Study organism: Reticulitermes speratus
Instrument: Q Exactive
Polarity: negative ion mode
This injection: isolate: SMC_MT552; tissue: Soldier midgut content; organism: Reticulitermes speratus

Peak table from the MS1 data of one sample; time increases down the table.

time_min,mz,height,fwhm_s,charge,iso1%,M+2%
57.04,466.8633,1.7e4,37,-,-,-
57.04,533.7738,1.3e4,17,-,-,-
57.07,452.7887,2.5e4,46,-,-,-
57.07,498.0308,2.0e4,73,-,-,-
57.07,237.9299,1.9e4,134,-,-,-
57.07,362.9723,1.6e4,17,-,-,-
57.11,265.1478,2.1e4,58,-,-,-
57.11,518.1291,1.7e4,24,-,-,-
57.15,488.7546,2.7e4,28,-,-,-
57.15,506.0760,2.6e4,43,-,-,-
57.15,728.6948,2.1e4,19,-,-,-
57.15,349.9028,2.0e4,97,-,-,-
57.15,307.0056,1.7e4,77,-,-,-
57.18,468.0148,3.0e4,100,-,-,-
57.18,343.0092,2.0e4,211,-,-,-
57.18,657.7156,1.9e4,69,-,-,-
57.18,395.9267,1.8e4,44,-,-,-
57.18,554.0602,1.8e4,19,-,-,-
57.18,513.7911,1.7e4,24,-,-,-
57.22,452.0412,3.1e4,154,-,-,-
57.22,282.9501,1.9e4,150,-,-,-
57.22,490.7545,1.8e4,20,-,-,-
57.22,296.8819,1.7e4,58,-,-,-
57.22,486.7873,1.6e4,27,-,-,-
57.22,894.5651,1.6e4,13,-,-,-
57.22,271.0072,1.5e4,57,-,-,-
57.26,453.9992,3.8e4,146,-,-,-
57.26,471.7833,2.2e4,31,-,-,-
57.26,380.9572,2.0e4,67,-,-,-
57.26,409.9934,1.6e4,15,-,-,-
57.29,509.2094,3.4e4,27,-,-,-
57.29,309.8947,3.1e4,174,-,-,-
57.29,319.8873,3.1e4,77,-,-,-
57.29,495.0515,2.5e4,33,-,-,-
57.29,553.8878,2.4e4,13,-,-,-
57.29,297.8688,2.4e4,173,-,-,-
57.29,653.3144,2.3e4,9,-,-,-
57.29,510.1860,1.8e4,33,-,-,-
57.29,511.2061,1.8e4,11,-,-,-
57.29,411.9168,1.7e4,35,-,-,-
